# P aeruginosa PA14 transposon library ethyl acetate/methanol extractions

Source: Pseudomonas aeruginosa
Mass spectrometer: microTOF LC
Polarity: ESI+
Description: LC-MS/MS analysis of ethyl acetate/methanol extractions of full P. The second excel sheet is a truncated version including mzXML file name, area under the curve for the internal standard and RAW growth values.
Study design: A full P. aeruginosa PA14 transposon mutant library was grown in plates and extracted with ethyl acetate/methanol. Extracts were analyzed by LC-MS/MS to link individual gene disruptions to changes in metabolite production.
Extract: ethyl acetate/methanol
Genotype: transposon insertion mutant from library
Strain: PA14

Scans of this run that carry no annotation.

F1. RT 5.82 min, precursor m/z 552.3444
> 85.0316: 11
> 110.0926: 9
> 116.9853: 13
> 134.9989: 9
> 135.1142: 14
> 153.1256: 16
> 161.0580: 14
> 181.1588: 13
> 185.0106: 20
> 187.0615: 17
> 203.0284: 12
> 211.1272: 38
> 212.1314: 9
> 215.0218: 9
> 245.0352: 12
> 245.1100: 12
> 246.1012: 12
> 247.1924: 11
> 255.1309: 13
> 263.0497: 14
> 263.1170: 17
> 273.1443: 23
> 281.0489: 15
> 283.2653: 10
> 287.1158: 10
> 340.3185: 20
> 345.1518: 17
> 357.1870: 80
> 373.1472: 12
> 385.2090: 16
> 391.1736: 10
> 401.2504: 9
> 409.1669: 10
> 409.2990: 100
> 410.3005: 19
> 443.2681: 17

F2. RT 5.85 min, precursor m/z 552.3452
> 71.0484: 18
> 102.0910: 13
> 128.9838: 22
> 129.0490: 17
> 163.1514: 14
> 167.0004: 13
> 181.1584: 32
> 182.0787: 17
> 199.1610: 18
> 203.0292: 28
> 205.0872: 17
> 211.1365: 41
> 221.0258: 16
> 245.1118: 15
> 263.0476: 18
> 273.1307: 29
> 284.2740: 22
> 287.1183: 17
> 295.1664: 36
> 300.1148: 17
> 305.1267: 58
> 315.1436: 16
> 340.3235: 14
> 357.1931: 96
> 371.2497: 17
> 378.2118: 15
> 383.1740: 14
> 391.1758: 24
> 406.9901: 14
> 409.1544: 15
> 409.2975: 100
> 423.2095: 13
> 425.2575: 22
> 443.2731: 16
> 463.2836: 18
> 550.6865: 13

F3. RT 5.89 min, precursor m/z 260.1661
> 130.0644: 11
> 146.0624: 8
> 147.0685: 18
> 161.0897: 7
> 162.0538: 8
> 174.0496: 7
> 175.0630: 59
> 176.0618: 6
> 186.0475: 7
> 187.0922: 6
> 200.1099: 8
> 224.1732: 10
> 258.1331: 10
> 258.2662: 7
> 260.1687: 100

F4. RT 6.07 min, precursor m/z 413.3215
> 171.1525: 6
> 228.0746: 9
> 260.1858: 11
> 284.0268: 10
> 284.7685: 7
> 313.2159: 7
> 326.1415: 6
> 331.2261: 6
> 410.4435: 6
> 413.3196: 100

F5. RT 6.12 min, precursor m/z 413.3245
> 107.0838: 8
> 126.0545: 8
> 133.0843: 7
> 138.9190: 5
> 149.1293: 6
> 219.1632: 5
> 270.0767: 5
> 282.9432: 6
> 320.2064: 7
> 346.2418: 4
> 362.1645: 10
> 411.3872: 8
> 413.3197: 100

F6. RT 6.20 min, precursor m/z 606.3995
> 174.0668: 29
> 177.1159: 23
> 194.0881: 26
> 223.0870: 18
> 223.1537: 26
> 244.1349: 19
> 269.1555: 18
> 276.1227: 33
> 293.1720: 43
> 304.2145: 23
> 325.2675: 17
> 334.1445: 24
> 335.2192: 100
> 336.2312: 37
> 344.2281: 18
> 347.1435: 25
> 371.1423: 19
> 377.2153: 28
> 378.2243: 16
> 409.2694: 21
> 421.2639: 17
> 422.2529: 30
> 440.7089: 21
> 477.2998: 18
> 478.2194: 18
> 507.3215: 18
> 521.3869: 16
> 544.3836: 34
> 561.3640: 20
> 567.8311: 25
> 585.3246: 18
> 603.4040: 32
> 604.3839: 32

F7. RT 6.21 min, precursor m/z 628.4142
> 157.0944: 9
> 164.9884: 8
> 172.0628: 6
> 175.1618: 6
> 204.1611: 9
> 216.1351: 5
> 219.0687: 6
> 266.1522: 8
> 275.0540: 8
> 309.2155: 7
> 312.3394: 8
> 313.2010: 7
> 317.2021: 7
> 323.1786: 8
> 326.2684: 5
> 331.2148: 7
> 333.1898: 12
> 335.2265: 15
> 371.2415: 10
> 389.2495: 7
> 398.3820: 10
> 404.2174: 9
> 429.3026: 6
> 446.2795: 5
> 461.2692: 7
> 468.9810: 17
> 487.3929: 8
> 501.3381: 5
> 563.3674: 10
> 569.4118: 6
> 584.8774: 11
> 619.3934: 5
> 626.3610: 8
> 626.5046: 5
> 626.8876: 8
> 628.4072: 100

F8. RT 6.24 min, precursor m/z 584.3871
> 85.1080: 9
> 92.0532: 7
> 102.0911: 16
> 123.1164: 6
> 133.0843: 8
> 139.0769: 6
> 205.1644: 7
> 215.1058: 6
> 216.1353: 7
> 242.0977: 6
> 259.0565: 10
> 261.0506: 7
> 269.1558: 6
> 275.0860: 6
> 285.1564: 6
> 287.1943: 8
> 307.2017: 7
> 311.2930: 14
> 324.3259: 6
> 335.2222: 10
> 340.6781: 12
> 368.3219: 7
> 369.3582: 15
> 373.1593: 6
> 385.2178: 10
> 412.2282: 6
> 421.2667: 13
> 438.1439: 6
> 448.4641: 7
> 489.3233: 7
> 521.3002: 8
> 551.3067: 6
> 556.3769: 7
> 581.3681: 10
> 582.3835: 10
> 584.3906: 100

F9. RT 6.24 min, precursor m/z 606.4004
> 143.0893: 8
> 144.0822: 21
> 147.1125: 5
> 155.1196: 9
> 166.0957: 10
> 171.0778: 9
> 177.1076: 9
> 225.2536: 7
> 238.1272: 5
> 266.1421: 8
> 314.2012: 7
> 315.7737: 9
> 333.1901: 5
> 335.2151: 16
> 339.1621: 7
> 351.1816: 9
> 359.9313: 12
> 365.2719: 7
> 389.2625: 5
> 393.2213: 7
> 407.2350: 9
> 410.2763: 8
> 411.2194: 8
> 421.2717: 19
> 422.2584: 9
> 423.2757: 5
> 432.2533: 6
> 452.7940: 7
> 522.3962: 6
> 523.3979: 7
> 543.3674: 18
> 562.3618: 8
> 603.4233: 8
> 604.3841: 16
> 606.3969: 100

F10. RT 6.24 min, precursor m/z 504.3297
> 119.1182: 10
> 143.0817: 11
> 147.1125: 9
> 157.0866: 8
> 163.1191: 12
> 171.0796: 10
> 172.0793: 8
> 179.0640: 11
> 190.1239: 10
> 193.0153: 10
> 197.0802: 14
> 208.1331: 20
> 216.1072: 8
> 218.1265: 13
> 219.0218: 8
> 226.1538: 9
> 229.0869: 13
> 236.1297: 35
> 239.0921: 11
> 253.1346: 9
> 254.1363: 27
> 261.1021: 11
> 276.1124: 10
> 309.2271: 10
> 330.1603: 11
> 332.1840: 16
> 348.7014: 10
> 391.2142: 10
> 392.2101: 15
> 444.3090: 47
> 445.3110: 31
> 447.3112: 13
> 488.0974: 11
> 501.3673: 9
> 502.3081: 20
> 504.3318: 100

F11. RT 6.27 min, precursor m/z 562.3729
> 83.0857: 10
> 89.0571: 7
> 95.0927: 10
> 135.1140: 6
> 181.1549: 10
> 182.9917: 10
> 199.1668: 24
> 209.1919: 7
> 217.1109: 9
> 250.1775: 7
> 262.1226: 11
> 277.0982: 7
> 290.2050: 9
> 315.1735: 6
> 317.1796: 6
> 322.1255: 6
> 326.1074: 7
> 361.2626: 9
> 419.1808: 6
> 427.0211: 10
> 467.3402: 6
> 475.3387: 7
> 559.3883: 7
> 559.8853: 8
> 562.3677: 100

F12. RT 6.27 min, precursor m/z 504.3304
> 73.0882: 10
> 108.0489: 6
> 117.0748: 11
> 147.0506: 10
> 152.0782: 8
> 175.0270: 7
> 178.1269: 7
> 190.1252: 8
> 205.1187: 7
> 223.1729: 6
> 234.1017: 10
> 236.1331: 18
> 237.1284: 18
> 249.1050: 6
> 252.1270: 7
> 253.1300: 6
> 254.1408: 16
> 257.0699: 6
> 274.0191: 9
> 305.1772: 15
> 331.1802: 7
> 332.1821: 15
> 388.2545: 12
> 390.1925: 6
> 391.1934: 9
> 392.2092: 15
> 393.2031: 7
> 395.1700: 8
> 408.1743: 8
> 444.3102: 32
> 445.3200: 7
> 446.3067: 9
> 450.2610: 6
> 463.8330: 7
> 502.3248: 7
> 504.3250: 100

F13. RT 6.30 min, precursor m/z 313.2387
> 53.0389: 5
> 71.0806: 6
> 81.0347: 10
> 82.0721: 6
> 99.0448: 100
> 123.0314: 6
> 127.0407: 25
> 129.0418: 6
> 146.0628: 14
> 147.0737: 6
> 174.0879: 5
> 175.0616: 11
> 176.0572: 6
> 178.0418: 4
> 201.1034: 5
> 210.1147: 5
> 222.1455: 4
> 244.0453: 6
> 275.0751: 7

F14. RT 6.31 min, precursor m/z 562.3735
> 69.0640: 4
> 83.0838: 6
> 102.0653: 5
> 121.1019: 4
> 135.1140: 4
> 149.1296: 3
> 163.1505: 16
> 164.1462: 4
> 173.1347: 4
> 181.1553: 5
> 182.1648: 4
> 188.1491: 3
> 191.1776: 9
> 192.1836: 3
> 199.1659: 26
> 203.1787: 4
> 204.0610: 3
> 216.1820: 4
> 266.0690: 3
> 272.2180: 4
> 279.0964: 4
> 289.1850: 5
> 308.1741: 3
> 310.3599: 4
> 335.2129: 4
> 344.2282: 3
> 377.2085: 3
> 431.2859: 3
> 433.4729: 3
> 484.7932: 3
> 487.0834: 4
> 491.8075: 4
> 518.3495: 4
> 554.0933: 4
> 559.3468: 7
> 562.3711: 100

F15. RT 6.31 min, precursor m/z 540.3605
> 102.0717: 9
> 122.0647: 7
> 166.0874: 10
> 191.1247: 9
> 205.1277: 6
> 211.0767: 9
> 213.0817: 9
> 230.1007: 4
> 238.1171: 8
> 239.2299: 7
> 253.0690: 6
> 265.1237: 5
> 273.1334: 7
> 287.1508: 5
> 292.0973: 5
> 338.2585: 4
> 364.0421: 6
> 365.2042: 6
> 378.2119: 4
> 410.3146: 6
> 425.2314: 4
> 470.2934: 5
> 537.3348: 7
> 538.3663: 7
> 538.5399: 6
> 540.3557: 100

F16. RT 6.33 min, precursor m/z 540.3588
> 95.0491: 4
> 126.0903: 4
> 130.1520: 4
> 163.1108: 4
> 168.9749: 4
> 189.0595: 4
> 213.0696: 4
> 215.0495: 4
> 233.0844: 3
> 236.1247: 6
> 261.1431: 4
> 284.0593: 4
> 284.1775: 3
> 286.1796: 3
> 287.1509: 4
> 307.2014: 3
> 312.0579: 3
> 367.1744: 3
> 374.2349: 4
> 385.1232: 3
> 391.1734: 3
> 417.7073: 3
> 477.3066: 3
> 502.1664: 3
> 537.3411: 11
> 537.8627: 3
> 538.3422: 8
> 540.3555: 100

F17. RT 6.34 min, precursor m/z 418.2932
> 95.0802: 14
> 134.1083: 9
> 153.0544: 12
> 171.0610: 11
> 180.1402: 13
> 185.9958: 10
> 201.9661: 9
> 227.1228: 8
> 242.1075: 9
> 287.0163: 24
> 289.0075: 17
> 304.1479: 21
> 306.1727: 42
> 307.0390: 5
> 308.0175: 8
> 309.1148: 9
> 313.2752: 7
> 322.1483: 9
> 370.1116: 9
> 418.2955: 100

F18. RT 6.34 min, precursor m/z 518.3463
> 85.0315: 8
> 109.0716: 7
> 126.0545: 10
> 147.0428: 15
> 158.0867: 8
> 163.9993: 9
> 174.1302: 14
> 195.0662: 6
> 202.1185: 33
> 206.1148: 8
> 207.0676: 6
> 213.0688: 12
> 214.0785: 10
> 220.1456: 6
> 230.1201: 9
> 233.1371: 6
> 248.1286: 23
> 249.1279: 8
> 266.1412: 19
> 299.1220: 7
> 306.1521: 6
> 344.1676: 14
> 347.2743: 6
> 351.2410: 7
> 370.1729: 7
> 404.2044: 15
> 405.2229: 7
> 456.3077: 31
> 457.3374: 8
> 460.2705: 7
> 481.2491: 7
> 497.4212: 7
> 498.4595: 6
> 515.8327: 8
> 516.3312: 82
> 518.3419: 100

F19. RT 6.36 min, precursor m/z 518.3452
> 69.0746: 5
> 119.0485: 5
> 139.0741: 5
> 166.0933: 7
> 167.0721: 9
> 175.1062: 9
> 191.0719: 5
> 193.1094: 4
> 199.1288: 5
> 202.1227: 32
> 203.1232: 7
> 211.0953: 9
> 213.0765: 19
> 220.1299: 8
> 230.1104: 4
> 245.1618: 4
> 248.1281: 36
> 256.1304: 5
> 261.1163: 8
> 264.1387: 5
> 266.1403: 21
> 270.1080: 7
> 285.0916: 5
> 288.1238: 4
> 317.1795: 11
> 344.1844: 14
> 400.2473: 7
> 403.2199: 4
> 404.2041: 34
> 405.2166: 11
> 449.5037: 6
> 456.3122: 31
> 457.3112: 17
> 515.8420: 9
> 516.3284: 77
> 518.3431: 100

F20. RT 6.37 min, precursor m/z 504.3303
> 122.1000: 12
> 147.1201: 7
> 162.1337: 7
> 167.0746: 8
> 177.1160: 6
> 179.0724: 9
> 183.0002: 6
> 190.1215: 15
> 191.1247: 7
> 193.1214: 8
> 208.1212: 8
> 216.1727: 9
> 218.1075: 7
> 219.1159: 7
> 236.1307: 36
> 237.1346: 6
> 245.1667: 8
> 254.1376: 19
> 255.1084: 9
> 265.1757: 7
> 279.1416: 9
> 289.1851: 9
> 290.1940: 15
> 304.1535: 7
> 305.1715: 5
> 332.2154: 6
> 368.2378: 8
> 388.2453: 6
> 392.2079: 19
> 417.3947: 7
> 442.2951: 14
> 444.3089: 49
> 445.3072: 11
> 498.4026: 7
> 502.3275: 6
> 504.3336: 100

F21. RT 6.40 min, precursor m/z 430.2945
> 141.0532: 6
> 163.0295: 6
> 186.0829: 8
> 204.0975: 6
> 255.0504: 4
> 258.1339: 6
> 291.1614: 6
> 299.0340: 9
> 309.2780: 5
> 311.2816: 7
> 318.1686: 100
> 319.1712: 10
> 324.3258: 4
> 352.1497: 5
> 387.2779: 4
> 427.3360: 14
> 430.2922: 93

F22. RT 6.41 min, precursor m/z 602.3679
> 133.0622: 9
> 156.0737: 10
> 168.1474: 7
> 173.0593: 7
> 191.1425: 7
> 202.1292: 13
> 215.0777: 8
> 219.1428: 16
> 228.1430: 13
> 239.0997: 9
> 246.1481: 14
> 256.1324: 10
> 257.2130: 8
> 274.1447: 17
> 277.0346: 7
> 288.2026: 8
> 292.1556: 85
> 293.1988: 8
> 324.2569: 8
> 325.2154: 13
> 334.1604: 10
> 349.2252: 11
> 370.2031: 14
> 409.2750: 11
> 425.2449: 8
> 430.2233: 14
> 431.2491: 10
> 482.3304: 14
> 490.2376: 10
> 491.2549: 7
> 521.3799: 10
> 534.4802: 10
> 542.3451: 15
> 543.3826: 31
> 569.4883: 10
> 602.3722: 100

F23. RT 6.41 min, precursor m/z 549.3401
> 109.0650: 7
> 161.0983: 9
> 172.1122: 9
> 178.0929: 11
> 188.1442: 6
> 190.1242: 11
> 203.0880: 7
> 217.1203: 13
> 220.1078: 6
> 225.0799: 25
> 226.0770: 7
> 235.1413: 8
> 258.1514: 19
> 260.1656: 7
> 263.1246: 9
> 265.0692: 18
> 276.1612: 25
> 298.3510: 9
> 304.1592: 13
> 332.2198: 12
> 335.2526: 9
> 362.3417: 7
> 377.1913: 45
> 378.2194: 22
> 379.2376: 11
> 392.2485: 8
> 435.2666: 11
> 437.2157: 47
> 438.2410: 7
> 489.3203: 32
> 490.3280: 11
> 491.3223: 7
> 506.2314: 7
> 546.3779: 12
> 547.3820: 11
> 549.3420: 100

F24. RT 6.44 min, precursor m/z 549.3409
> 159.1142: 4
> 161.0578: 11
> 171.1194: 4
> 175.1113: 6
> 179.0758: 6
> 184.1230: 6
> 189.1297: 4
> 193.0861: 4
> 207.0626: 7
> 217.1203: 9
> 225.0777: 14
> 226.0780: 13
> 234.1504: 4
> 235.1366: 8
> 258.1415: 13
> 265.0710: 11
> 276.1580: 16
> 294.1600: 5
> 298.3399: 4
> 304.1497: 7
> 322.1728: 7
> 325.0862: 4
> 364.1761: 4
> 375.9842: 4
> 377.1984: 42
> 378.2254: 18
> 419.2106: 6
> 434.2801: 4
> 437.2122: 21
> 438.2196: 8
> 445.2436: 5
> 489.3171: 36
> 490.3314: 9
> 491.3224: 4
> 546.3664: 9
> 549.3414: 100

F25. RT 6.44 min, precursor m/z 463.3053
> 135.0918: 6
> 145.1169: 6
> 148.1114: 6
> 173.1012: 7
> 181.1254: 9
> 191.1094: 6
> 192.1749: 5
> 199.0749: 5
> 232.1261: 5
> 234.0432: 6
> 237.1053: 7
> 250.1472: 5
> 251.1463: 6
> 251.8943: 8
> 306.2080: 6
> 307.2238: 5
> 333.1783: 5
> 349.1537: 6
> 351.1756: 30
> 352.1840: 6
> 353.1551: 7
> 421.2976: 5
> 461.2558: 4
> 463.3014: 100

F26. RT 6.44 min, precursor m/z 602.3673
> 152.0782: 6
> 159.0901: 5
> 172.1047: 7
> 174.1174: 7
> 192.1042: 5
> 199.1199: 8
> 201.0583: 6
> 201.1255: 9
> 205.1278: 8
> 223.1754: 7
> 228.1402: 8
> 229.1373: 6
> 230.1492: 6
> 231.1269: 7
> 234.1114: 6
> 246.1474: 20
> 247.1482: 5
> 256.1284: 10
> 274.1489: 14
> 275.1493: 13
> 292.1517: 44
> 293.1601: 9
> 321.1995: 5
> 360.3182: 8
> 370.2075: 8
> 403.2103: 6
> 411.2450: 6
> 430.2293: 11
> 442.9198: 6
> 482.3213: 6
> 490.2426: 18
> 522.3774: 5
> 542.3395: 14
> 543.3693: 19
> 544.3666: 7
> 602.3665: 100

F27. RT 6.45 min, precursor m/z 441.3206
> 79.0517: 4
> 81.0762: 4
> 83.0799: 4
> 107.0508: 4
> 109.0665: 27
> 125.0631: 16
> 136.0492: 5
> 149.1293: 5
> 153.0545: 18
> 181.0490: 100
> 182.0538: 7
> 211.1416: 4
> 217.0546: 5
> 217.1673: 4
> 400.2674: 5

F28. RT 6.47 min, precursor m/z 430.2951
> 109.1048: 4
> 318.1674: 69
> 319.1732: 7
> 430.2953: 100

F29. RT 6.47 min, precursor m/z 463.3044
> 145.0584: 7
> 148.1112: 7
> 149.1101: 7
> 152.1252: 7
> 181.1166: 5
> 183.0518: 7
> 191.1069: 10
> 206.1512: 7
> 208.0684: 8
> 244.1248: 8
> 247.1717: 12
> 250.1417: 15
> 251.1423: 4
> 256.1302: 6
> 257.0695: 9
> 296.1526: 8
> 306.1920: 9
> 313.2165: 9
> 329.1992: 6
> 333.1684: 9
> 351.0496: 5
> 351.1771: 40
> 352.1922: 14
> 447.3032: 5
> 461.3274: 5
> 463.3012: 100

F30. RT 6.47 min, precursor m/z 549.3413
> 121.1018: 3
> 160.1045: 3
> 174.1340: 3
> 179.1010: 4
> 188.1402: 3
> 207.0697: 8
> 211.1136: 3
> 216.1391: 3
> 225.0783: 9
> 265.0732: 6
> 276.1549: 6
> 287.1830: 3
> 294.1706: 3
> 298.3616: 4
> 307.0834: 3
> 322.1639: 5
> 325.0948: 6
> 331.2029: 3
> 332.2104: 3
> 336.1970: 3
> 377.1876: 23
> 377.4289: 3
> 378.2148: 5
> 379.2388: 6
> 416.2885: 3
> 419.2080: 3
> 434.2477: 7
> 435.2556: 3
> 437.2143: 32
> 438.2169: 8
> 489.3164: 31
> 490.3245: 15
> 491.3187: 3
> 546.3785: 12
> 547.3824: 5
> 549.3394: 100

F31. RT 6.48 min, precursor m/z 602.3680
> 160.0762: 3
> 163.1154: 4
> 169.0990: 3
> 174.0583: 3
> 189.0331: 4
> 201.1365: 5
> 219.1402: 6
> 223.1440: 6
> 228.1413: 24
> 229.1181: 5
> 246.1507: 29
> 247.1423: 7
> 256.1364: 4
> 274.1483: 26
> 279.1552: 3
> 292.1570: 51
> 293.1620: 6
> 310.1631: 7
> 325.2141: 4
> 335.1566: 4
> 348.2172: 5
> 366.2300: 10
> 367.2275: 3
> 370.2028: 8
> 379.8870: 3
> 430.2224: 9
> 482.3221: 10
> 486.3107: 3
> 490.2386: 8
> 491.2608: 3
> 521.3954: 3
> 522.3913: 3
> 542.3447: 20
> 543.3535: 8
> 599.4046: 3
> 602.3679: 100

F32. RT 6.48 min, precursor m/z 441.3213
> 109.0651: 45
> 110.0723: 9
> 130.1518: 4
> 153.0548: 17
> 181.0488: 100
> 182.0565: 9
> 189.0506: 4
> 296.2075: 4

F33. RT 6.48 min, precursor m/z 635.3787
> 223.0964: 21
> 251.0942: 17
> 269.1151: 19
> 286.1577: 12
> 289.0049: 19
> 291.0905: 23
> 293.0020: 11
> 307.0186: 15
> 308.0284: 13
> 313.2026: 16
> 331.2148: 38
> 332.2207: 23
> 333.9947: 51
> 334.9988: 13
> 349.2193: 20
> 351.1052: 21
> 402.2588: 12
> 403.2051: 14
> 404.2201: 19
> 460.2686: 17
> 463.2345: 50
> 464.2399: 18
> 506.3741: 14
> 508.3076: 12
> 516.3433: 13
> 520.2825: 12
> 521.2899: 14
> 523.2512: 18
> 572.3896: 11
> 573.4034: 17
> 575.3525: 55
> 576.3531: 34
> 577.3937: 14
> 632.4107: 100
> 633.4281: 30
> 635.3778: 100

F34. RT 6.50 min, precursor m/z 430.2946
> 107.0903: 6
> 147.1200: 7
> 149.0980: 10
> 159.0256: 10
> 177.0904: 9
> 179.0808: 7
> 193.1390: 9
> 234.1111: 7
> 244.0850: 5
> 316.2037: 5
> 318.1705: 34
> 319.1628: 5
> 324.3253: 8
> 336.1281: 8
> 374.2677: 8
> 375.2302: 5
> 387.2774: 7
> 405.3072: 7
> 427.3348: 8
> 428.3053: 5
> 430.2965: 100

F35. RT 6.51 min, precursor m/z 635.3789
> 136.1159: 8
> 162.0784: 8
> 177.9566: 8
> 205.0871: 15
> 233.0795: 19
> 251.0921: 26
> 268.1211: 7
> 269.1086: 21
> 289.0060: 15
> 290.1395: 8
> 318.2131: 7
> 331.2181: 20
> 334.0073: 14
> 350.1545: 7
> 351.0975: 20
> 403.2130: 24
> 411.4514: 9
> 427.2314: 10
> 460.2840: 10
> 461.2552: 9
> 462.2688: 8
> 463.2301: 62
> 464.2284: 9
> 515.3271: 13
> 519.3220: 8
> 520.2481: 7
> 523.2634: 27
> 572.4019: 23
> 573.3956: 11
> 574.3885: 11
> 575.3621: 52
> 576.3549: 21
> 577.3839: 13
> 632.4212: 31
> 633.4138: 14
> 635.3790: 100

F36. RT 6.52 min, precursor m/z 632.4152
> 110.9970: 13
> 159.1221: 11
> 199.1286: 15
> 209.0811: 17
> 216.1350: 17
> 223.1060: 25
> 251.0930: 39
> 255.0806: 13
> 260.1713: 11
> 269.1008: 31
> 270.1078: 12
> 289.0006: 25
> 291.1501: 13
> 303.0703: 12
> 305.2380: 12
> 308.1403: 11
> 331.9691: 14
> 341.2425: 12
> 351.0974: 12
> 361.3591: 17
> 403.2054: 13
> 408.1610: 15
> 441.2574: 12
> 460.2551: 39
> 463.2262: 33
> 499.2849: 12
> 515.3307: 24
> 520.2943: 18
> 522.3768: 13
> 572.3873: 36
> 573.3875: 24
> 575.3561: 53
> 576.3795: 12
> 629.4319: 15
> 630.3957: 38
> 632.4116: 100

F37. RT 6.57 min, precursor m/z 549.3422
> 137.0995: 10
> 157.1026: 8
> 161.0578: 10
> 171.0683: 9
> 188.1421: 9
> 189.1347: 7
> 203.8790: 11
> 226.0866: 11
> 234.1450: 8
> 242.1175: 10
> 243.0805: 9
> 249.1740: 12
> 253.1402: 8
> 258.1441: 13
> 276.1584: 40
> 277.1513: 9
> 280.1474: 17
> 304.1545: 9
> 322.1630: 42
> 323.1715: 12
> 332.2366: 8
> 333.1834: 10
> 336.1869: 9
> 360.2184: 12
> 365.2230: 8
> 377.1998: 28
> 378.2281: 34
> 383.1744: 12
> 406.3735: 8
> 437.2096: 23
> 438.2227: 13
> 489.3226: 76
> 490.3476: 24
> 546.3848: 19
> 547.3996: 11
> 549.3413: 100

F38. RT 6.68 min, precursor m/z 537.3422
> 109.0582: 11
> 121.0668: 14
> 122.0999: 11
> 164.1135: 11
> 167.1157: 12
> 174.1256: 10
> 177.0565: 22
> 185.0883: 12
> 193.0473: 15
> 196.0644: 9
> 204.1383: 23
> 211.0546: 14
> 213.0751: 24
> 217.1013: 9
> 236.1301: 38
> 241.1462: 9
> 248.1348: 9
> 254.1449: 32
> 260.1344: 9
> 269.1344: 9
> 272.1618: 9
> 285.1371: 10
> 293.1657: 12
> 345.6842: 10
> 421.2660: 14
> 423.2009: 17
> 424.1945: 11
> 425.2123: 22
> 426.2240: 9
> 475.2823: 10
> 477.3164: 18
> 496.2842: 17
> 496.3978: 10
> 518.3928: 10
> 535.3282: 72
> 537.3384: 100

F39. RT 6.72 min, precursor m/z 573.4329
> 149.1292: 8
> 161.0900: 9
> 170.0869: 9
> 190.2092: 10
> 193.1213: 8
> 212.0686: 9
> 219.1063: 6
> 251.0928: 8
> 265.1236: 7
> 267.7142: 10
> 268.1524: 8
> 286.1822: 20
> 287.1830: 7
> 291.0879: 17
> 292.0971: 8
> 333.1082: 8
> 351.1810: 6
> 375.1931: 6
> 376.1691: 14
> 377.2149: 5
> 382.2263: 8
> 398.3271: 6
> 403.2162: 6
> 404.2428: 11
> 407.2601: 7
> 454.7213: 8
> 463.2360: 10
> 464.2570: 7
> 570.5071: 6
> 571.4023: 6
> 573.4356: 100

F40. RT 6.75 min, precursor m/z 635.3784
> 95.0427: 11
> 112.0470: 10
> 135.0767: 10
> 147.0794: 11
> 177.1019: 11
> 187.0789: 29
> 205.0871: 56
> 206.0897: 19
> 211.0942: 56
> 223.0962: 11
> 226.1532: 10
> 233.0823: 35
> 251.0907: 100
> 252.0860: 10
> 269.1010: 54
> 272.1331: 9
> 279.1547: 17
> 292.1513: 14
> 317.2130: 10
> 359.2173: 11
> 381.2238: 19
> 394.2160: 12
> 404.2039: 11
> 422.2392: 10
> 458.2617: 10
> 459.2626: 10
> 463.2178: 24
> 519.2953: 12
> 523.2404: 24
> 553.3875: 10
> 575.3568: 33
> 576.3686: 20
> 577.3677: 17
> 632.4604: 18
> 633.4102: 20
> 635.3774: 99
